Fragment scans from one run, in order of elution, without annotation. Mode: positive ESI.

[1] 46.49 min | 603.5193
M, 10-40%: [151.1023, 162.1764, 163.0605, 175.9417, 189.1476, 193.1968, 246.1941, 247.2275, 256.3199, 267.3264, 304.3091, 317.0579, 323.3072, 324.3959, 511.6017, 529.5987]
S, 40-100%: [263.3272, 265.2410, 266.2533, 319.2867, 320.2045, 321.3222]

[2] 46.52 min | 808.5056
W, 0-10%: [152.0049, 153.0089, 219.1716, 220.1749, 241.1534, 242.1567, 243.1598, 372.1752, 588.3336, 589.3364, 590.3400]
M, 10-40%: [370.1697, 371.1729]
S, 40-100%: [808.5045]

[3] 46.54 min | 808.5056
W, 0-10%: [241.1244, 242.2462]
M, 10-40%: [372.1656, 588.3704]
S, 40-100%: [370.1683, 371.1506, 589.3909, 590.3844]

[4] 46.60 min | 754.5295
W, 0-10%: [185.0604, 631.6251, 663.1685, 736.0322, 737.3141]
M, 10-40%: [695.5471, 696.4924]
S, 40-100%: [184.0592]

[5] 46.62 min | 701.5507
W, 0-10%: [518.5445]
M, 10-40%: [642.4548, 683.6052]
S, 40-100%: [184.0074]

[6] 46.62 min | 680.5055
M, 10-40%: [185.0747, 186.0754]
S, 40-100%: [184.0711]

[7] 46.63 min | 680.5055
M, 10-40%: [185.0123, 186.0880]
S, 40-100%: [184.0184]

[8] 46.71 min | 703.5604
M, 10-40%: [185.0207, 186.0398, 685.6119]
S, 40-100%: [184.0078]

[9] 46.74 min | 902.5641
M, 10-40%: [184.0578, 367.4097, 530.9889, 603.2994, 620.1737, 642.6401, 674.4649, 691.3740, 712.3698, 715.6234, 741.5446, 751.2679, 761.5105, 821.5099, 844.3351, 866.7394]
S, 40-100%: [719.7086, 842.1702, 843.5460, 883.9203, 884.7990, 885.6469]

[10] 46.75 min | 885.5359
W, 0-10%: [601.5157, 602.5121]
M, 10-40%: [184.0710, 284.0189, 285.0203, 603.5181, 625.5057]
S, 40-100%: [283.0155]

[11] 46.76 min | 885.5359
W, 0-10%: [284.9384, 601.6202, 602.6207, 622.3250, 643.6460, 667.2472, 723.5471, 800.7018, 867.6212, 869.2795]
M, 10-40%: [282.9816, 284.0472, 603.6078, 623.4576, 624.5702]
S, 40-100%: [625.5283]

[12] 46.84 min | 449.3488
W, 0-10%: [99.1296, 149.0534, 150.0063, 154.9519, 221.2213, 305.1201, 366.2090, 405.8829, 433.1459]
M, 10-40%: [85.1139, 289.2054, 307.2244, 308.1774, 393.1008, 431.4398, 449.3438]
S, 40-100%: [141.1447, 142.1359, 290.1497, 291.0804, 309.1756]

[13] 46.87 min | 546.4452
W, 0-10%: [177.0795, 306.1897, 342.1714, 347.3690, 361.2271, 399.4504, 406.3289, 488.2964, 493.0236, 500.4716, 505.4034, 518.6260, 519.2946]
M, 10-40%: [251.2060, 528.2506]
S, 40-100%: [529.3680]

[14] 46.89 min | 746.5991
W, 0-10%: [185.0340, 264.9196, 462.3588, 463.2490, 468.4041, 589.8044, 601.5059, 605.5522, 623.6323, 687.5546, 704.5966, 717.6782]
M, 10-40%: [383.3817, 728.5773]
S, 40-100%: [183.9602, 364.3418]

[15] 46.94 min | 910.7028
W, 0-10%: [284.9446, 474.3039, 531.3462, 562.6770, 647.4755, 651.6151, 668.6283, 700.5620, 724.4614, 725.5968, 728.8668, 768.7843, 784.1169, 852.9847, 891.8472, 894.5474]
M, 10-40%: [283.0919, 649.4720, 850.6234, 892.7148]
S, 40-100%: [648.6008, 650.6102]

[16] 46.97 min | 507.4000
W, 0-10%: [462.3018, 469.4725]
M, 10-40%: [113.1072, 177.1953, 241.0414, 243.0530, 279.1290, 304.1067, 320.9723, 333.3865, 351.3552, 357.2065, 391.2845, 395.2568, 419.4267, 448.6912, 449.3918, 471.5766, 475.3316, 477.3685, 490.4843]
S, 40-100%: [489.4633]

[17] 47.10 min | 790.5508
W, 0-10%: [468.3347, 524.4559, 591.1465, 628.7324, 654.4821]
M, 10-40%: [283.3005, 323.0828, 522.4268, 672.7717, 678.6320, 688.7913, 692.7926, 696.3904, 730.1344, 747.6907, 754.2745, 755.1798]
S, 40-100%: [184.1355, 605.6808, 731.6591, 772.7344, 773.4921]

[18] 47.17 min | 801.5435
W, 0-10%: [354.1506, 479.2334, 496.3699, 520.6329, 573.3162, 611.5989, 628.3975, 758.5768]
M, 10-40%: [203.1181, 453.1927, 594.4404, 629.9813, 682.6302, 724.5587, 727.6648, 728.5193, 742.4393, 796.7670]
S, 40-100%: [184.0159, 219.1515, 783.6246, 784.5834]

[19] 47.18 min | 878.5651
W, 0-10%: [184.1201, 309.0104, 430.1775, 464.4388, 568.4296, 584.7057, 618.6866, 671.6151, 701.5109, 792.5070]
M, 10-40%: [287.0037, 426.0665, 536.2956, 578.6508, 818.5232, 820.7288]
S, 40-100%: [679.2419, 791.5471, 793.5226, 819.7751, 860.5601, 861.5873]

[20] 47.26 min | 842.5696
M, 10-40%: [184.0768, 267.1170, 487.3533, 502.6599, 560.4542, 662.3741, 681.7155, 697.3475, 743.0917, 755.7721, 756.5830, 766.6753, 769.6104, 787.5721]
S, 40-100%: [199.0099, 463.3651, 518.5929, 656.5732, 757.5240, 783.4972, 806.3971, 825.0266]

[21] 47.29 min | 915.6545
W, 0-10%: [627.4397, 828.6453, 855.4165, 897.7433, 898.5790]
S, 40-100%: [469.2954]

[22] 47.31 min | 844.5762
W, 0-10%: [487.3268, 504.4588, 562.5132, 602.7332, 623.5884, 723.6423, 784.7711, 785.4717, 806.5201, 818.9121, 827.5083]
M, 10-40%: [255.2186, 264.2866, 502.4398, 520.4866, 672.8242, 724.5542, 757.4672, 786.4260, 788.5768, 826.8357]
S, 40-100%: [659.6870]

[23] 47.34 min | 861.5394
M, 10-40%: [183.9896, 311.1535, 544.4359, 550.4645, 568.2601, 626.2970, 641.5518, 642.1756, 685.7880, 707.6348, 708.6874, 746.6394, 777.6215, 788.5439, 846.0634]
S, 40-100%: [498.4642, 602.7095, 677.7233, 700.5093, 775.4263, 802.5576, 844.8192]

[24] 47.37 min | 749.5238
W, 0-10%: [157.0835, 359.1740, 390.3661, 391.2248, 503.2634, 510.4445, 549.4766, 577.5975, 608.5936, 616.8922, 625.6067, 657.6525, 664.5422, 673.4490, 690.4500, 691.5183, 705.6801]
M, 10-40%: [185.1228, 313.2529, 730.8320, 731.7788]
S, 40-100%: [184.0048]

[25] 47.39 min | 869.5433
W, 0-10%: [266.1924, 367.4037, 369.3477, 407.2021, 559.6542, 561.2648, 604.6307, 610.7881, 627.5516, 662.7085, 668.6924, 723.9233, 767.4750, 809.5077, 810.6315, 833.4835, 834.6127, 852.6066]
M, 10-40%: [311.2386, 782.7277, 851.5594]
S, 40-100%: [609.6558]

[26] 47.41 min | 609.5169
M, 10-40%: [181.1458, 183.2163, 187.1250, 215.1276, 221.0868, 223.2796, 225.1208, 239.1984, 254.1594, 437.2141, 449.1788, 478.1899, 483.2591, 493.4788, 549.4341, 568.3764, 577.2692, 592.1832]
S, 40-100%: [263.2921, 281.3084, 591.5668, 609.5200]

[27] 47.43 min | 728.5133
W, 0-10%: [250.1335, 598.5059, 651.6578, 666.6949, 686.5090, 687.4583, 699.4570]
M, 10-40%: [184.0496, 290.2114, 388.3575, 406.3795, 545.3625, 566.6354, 594.2025, 607.7974, 626.6906, 630.8009, 667.3251, 670.3264, 719.4702]
S, 40-100%: [668.5643, 669.6025]

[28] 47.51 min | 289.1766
W, 0-10%: [108.8797, 161.1789, 166.2005, 177.0165, 179.1309, 207.1111, 215.1850, 221.1794, 233.1067, 244.2692]
M, 10-40%: [107.1028, 228.1436, 229.0309, 243.1456, 247.0784, 253.1258, 272.1565]
S, 40-100%: [271.2520]

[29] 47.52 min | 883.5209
W, 0-10%: [641.5533]
M, 10-40%: [601.5717]
S, 40-100%: [283.0112, 623.5658]

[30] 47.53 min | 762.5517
W, 0-10%: [95.0846, 121.0998, 135.1154, 185.0748, 247.2392]
M, 10-40%: [265.2497, 339.2855, 603.5274, 621.5377]
S, 40-100%: [184.0712]

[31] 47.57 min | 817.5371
W, 0-10%: [198.9718, 515.5935, 535.5010]
M, 10-40%: [185.0744, 219.1715, 283.0159]
S, 40-100%: [184.0710]

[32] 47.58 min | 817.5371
W, 0-10%: [496.6007, 507.2738, 557.6001, 564.4644, 601.4464, 632.5371, 732.3556, 735.6121, 741.5343, 744.6198, 757.5021, 800.5432]
M, 10-40%: [184.1672, 198.8962, 282.9602, 448.2400, 498.2828, 663.4307, 743.4382, 758.4915, 789.6084]
S, 40-100%: [535.5731]

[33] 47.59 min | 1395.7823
W, 0-10%: [722.6998, 885.7665, 1233.9607]
M, 10-40%: [696.3926, 884.7739]
S, 40-100%: [1249.8267, 1250.8467]

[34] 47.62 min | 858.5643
W, 0-10%: [447.3338, 576.6702, 602.3926, 631.4385, 726.5570, 730.9407, 798.6985]
M, 10-40%: [284.2260, 597.6169, 603.3008, 632.1128, 673.5596, 822.5048, 823.4441, 840.6741, 841.6204, 845.0837]
S, 40-100%: [184.0571, 283.0630, 598.6591, 659.4443, 799.5881]

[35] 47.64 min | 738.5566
W, 0-10%: [247.2476, 303.3102, 401.1891, 419.0075, 597.6807, 654.5209, 664.8696, 680.6342, 709.4585, 719.8112, 720.6128]
S, 40-100%: [183.9800]

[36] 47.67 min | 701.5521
W, 0-10%: [503.4855, 628.3849, 642.6159]
M, 10-40%: [184.9815, 484.2915, 643.4935, 684.5936]
S, 40-100%: [183.9935]

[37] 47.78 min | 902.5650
M, 10-40%: [184.0210, 287.0731, 525.8536, 532.0400, 546.1985, 696.7173, 719.6429, 728.6790, 734.7820, 766.6302, 790.5702, 857.0560, 858.1012, 884.8268]
S, 40-100%: [717.6595, 761.9385, 815.4447, 817.5668, 843.8923, 844.7661, 885.5592, 886.4624]

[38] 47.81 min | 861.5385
M, 10-40%: [184.1941, 477.3194, 504.2069, 505.2534, 566.1984, 581.4605, 633.6276, 655.4495, 695.5717, 719.7793, 727.6213, 731.7253, 735.4857, 776.5507, 801.7137, 802.6074, 811.6444, 825.4999, 843.0167, 844.7404]
S, 40-100%: [699.4578, 843.8572]

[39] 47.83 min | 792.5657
W, 0-10%: [185.0672, 435.3174, 481.3858, 490.8664, 524.5416, 607.6926, 640.6367, 663.4564, 669.5361, 705.5996, 749.7295]
M, 10-40%: [403.3743, 437.4030, 463.3692, 609.4625, 732.4714, 736.5308, 774.7603, 775.5114]
S, 40-100%: [184.0390, 651.5537, 733.6394]

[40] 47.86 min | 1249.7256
W, 0-10%: [730.3876]
M, 10-40%: [885.7023, 1047.7628]
S, 40-100%: [884.7301, 1046.7753]

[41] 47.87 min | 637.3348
W, 0-10%: [367.3090, 582.0988, 593.5931, 619.7012]
M, 10-40%: [375.1884]
S, 40-100%: [431.2320, 581.2670]

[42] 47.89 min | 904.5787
W, 0-10%: [110.1264, 251.7460, 263.7443, 264.9539, 373.6631, 409.0952, 441.0492, 463.2140, 477.7398, 481.2191, 553.1018, 729.5102, 760.1351, 788.3190, 850.4047]
M, 10-40%: [819.4964]
S, 40-100%: [184.0713, 286.9869]

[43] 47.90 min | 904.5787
W, 0-10%: [269.8613, 605.3189, 627.2043, 687.2847, 705.5505, 710.8706, 722.5209, 745.7577, 872.8867]
M, 10-40%: [304.9377, 625.2972, 626.0197, 649.3214, 655.6552, 814.6964, 830.4408, 845.8602, 846.6113, 886.3855, 887.6337]
S, 40-100%: [287.0175, 819.6804]

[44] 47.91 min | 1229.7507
M, 10-40%: [593.6932, 709.1786, 770.4666, 797.7131, 870.1233, 904.0842, 972.7172, 1009.5505, 1067.5582, 1089.6127, 1174.6456, 1188.3392, 1214.9760]
S, 40-100%: [628.9133, 863.6135, 907.7565, 1069.8201, 1170.0322, 1186.2321, 1196.5859, 1197.7611, 1211.9995]

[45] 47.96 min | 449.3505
W, 0-10%: [86.0652, 149.0200, 389.2310, 393.2197]
M, 10-40%: [99.0916, 143.1528, 289.1176, 308.1962, 309.2251, 431.3717]
S, 40-100%: [141.0551, 142.1711, 290.1346, 291.1243]

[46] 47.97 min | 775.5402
W, 0-10%: [185.0569, 225.0981, 392.3502, 393.3429, 494.7034, 519.3527, 533.3888, 569.3513, 592.7479, 648.3960, 695.0619, 731.7136]
M, 10-40%: [465.3645, 615.4365, 645.7237, 678.5878, 716.9919, 739.8344, 758.6038]
S, 40-100%: [184.0187, 757.5535, 775.5452]

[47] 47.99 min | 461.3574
W, 0-10%: [180.1370, 184.0105, 311.2257, 349.4106, 352.8593, 379.4695, 386.9962, 400.3551, 401.4407, 404.2705, 429.1130, 433.3285]
M, 10-40%: [149.0157, 303.0468, 403.2957, 405.3569, 417.2715]
S, 40-100%: [141.1295, 289.1111, 307.2963, 321.3036, 443.4099]

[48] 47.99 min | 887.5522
W, 0-10%: [571.5022]
M, 10-40%: [185.0743, 627.5242]
S, 40-100%: [184.0710]

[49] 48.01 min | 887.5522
W, 0-10%: [285.1480, 599.3937, 702.7367, 703.5203, 870.5630, 877.4399]
M, 10-40%: [184.1232, 869.5298]
S, 40-100%: [627.5723]

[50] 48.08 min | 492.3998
W, 0-10%: [270.2222, 322.6697, 360.3445, 403.9713, 426.4570, 446.2610, 457.5532, 483.3738]
M, 10-40%: [432.4425, 447.3162]
S, 40-100%: [264.3027, 474.4804]

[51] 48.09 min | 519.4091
W, 0-10%: [107.0042, 265.2896, 284.1599, 319.3008, 340.3554, 369.2666, 400.3625, 441.2700, 445.3758, 457.7075, 459.2897, 463.3109, 485.4168, 505.3100]
M, 10-40%: [264.2445, 431.0378, 461.2154, 502.5099, 503.4142, 504.2424, 510.7756]
S, 40-100%: [501.4868]

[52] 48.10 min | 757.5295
W, 0-10%: [124.9984, 195.0004]
M, 10-40%: [155.0086, 185.0745, 186.0752, 339.2855]
S, 40-100%: [184.0710]

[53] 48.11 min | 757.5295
W, 0-10%: [185.1120, 519.3693]
M, 10-40%: [184.0324, 265.1967, 419.2680, 471.3544, 607.5066, 683.5670, 697.4902]
S, 40-100%: [339.2356, 739.6345]

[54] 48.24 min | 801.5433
W, 0-10%: [184.8624, 255.2966, 419.4273, 462.4260, 519.3873, 573.6042, 618.5356, 657.3066, 713.6364, 724.5527, 761.0286]
M, 10-40%: [219.2373, 460.4520, 461.3612, 463.2912, 613.5491, 711.4648, 784.6691, 785.3345]
S, 40-100%: [184.1038, 742.6550, 783.7573]

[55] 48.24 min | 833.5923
W, 0-10%: [207.9957, 369.1582, 538.1068, 770.7981]
M, 10-40%: [185.0742, 551.4966]
S, 40-100%: [184.0712, 283.0159]

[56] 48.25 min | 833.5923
W, 0-10%: [293.1609, 501.4294, 647.7946, 648.5284, 773.8104, 817.1093]
M, 10-40%: [184.0499, 185.0530, 495.4991, 573.5920, 577.4456, 679.5520, 694.2197, 746.6216, 758.7700, 772.5918, 774.6101, 789.3684, 815.7645, 824.5231]
S, 40-100%: [283.0307, 551.6265]

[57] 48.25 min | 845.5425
W, 0-10%: [124.0351, 252.2654, 339.2830, 625.5078, 633.2834]
M, 10-40%: [120.9645, 264.2652, 265.2685, 266.2712, 647.4920]
S, 40-100%: [184.0711, 222.0109]

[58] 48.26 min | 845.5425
W, 0-10%: [625.7499]
M, 10-40%: [184.0216, 264.2352, 265.3125, 504.7394, 505.5861, 506.3206, 520.5367, 560.4484, 563.6946, 564.4747, 585.5751, 628.3660, 684.7345, 787.7472]
S, 40-100%: [221.9797, 521.7813, 586.6102, 647.5487, 661.7191, 745.6094, 828.6857]

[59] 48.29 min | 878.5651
W, 0-10%: [550.3442]
M, 10-40%: [184.1867, 351.4012, 462.1624, 539.5887, 540.4474, 562.5721, 675.4520, 679.5389, 707.3944, 754.7444, 763.0676, 791.5205, 820.7035, 834.8015, 837.6930, 847.2288, 851.5690]
S, 40-100%: [554.6140, 819.7847, 860.7290, 861.6190]

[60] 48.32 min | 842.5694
M, 10-40%: [283.2133, 371.0536, 378.1159, 395.9923, 409.3741, 473.1268, 534.7291, 557.6118, 611.0801, 641.6913, 647.6907, 656.6716, 659.5569, 660.4583, 668.0162, 668.6428, 721.1871, 721.7981, 794.6096, 824.9424, 830.9292]
S, 40-100%: [184.0378]

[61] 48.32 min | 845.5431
W, 0-10%: [507.1847, 520.5251, 559.3242, 660.5306, 683.6619, 827.7278]
M, 10-40%: [264.2756, 265.2554, 502.5625, 503.6093, 505.5550, 521.4967]
S, 40-100%: [585.5562]

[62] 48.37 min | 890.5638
W, 0-10%: [163.1694, 325.2505, 334.8413, 397.1901, 405.9990, 471.2625, 471.3017, 488.6689, 496.0826, 540.8843, 642.9630, 711.9871, 876.6683]
M, 10-40%: [184.0708, 287.9905]
S, 40-100%: [286.9867]

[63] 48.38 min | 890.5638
M, 10-40%: [218.7864, 399.1185, 552.8866, 593.3142, 621.5250, 627.7816, 648.5007, 653.8796, 655.5365, 672.4844, 723.5842, 730.7172, 759.2957, 766.8090, 769.5405, 803.5729, 830.7474, 861.4301]
S, 40-100%: [286.9417, 287.9637, 626.7691, 872.2697]

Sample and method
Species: Homo sapiens
Instrument: LTQ Orbitrap Velos
Study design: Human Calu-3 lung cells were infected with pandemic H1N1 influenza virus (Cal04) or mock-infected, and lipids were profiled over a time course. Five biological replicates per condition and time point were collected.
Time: 12 h
Extract: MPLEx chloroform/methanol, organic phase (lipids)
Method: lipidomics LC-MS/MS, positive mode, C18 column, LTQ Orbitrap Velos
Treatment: pandemic H1N1 influenza virus (Cal04)
Strain: Calu-3
Material: cultured lung cells, lipid extract
Title: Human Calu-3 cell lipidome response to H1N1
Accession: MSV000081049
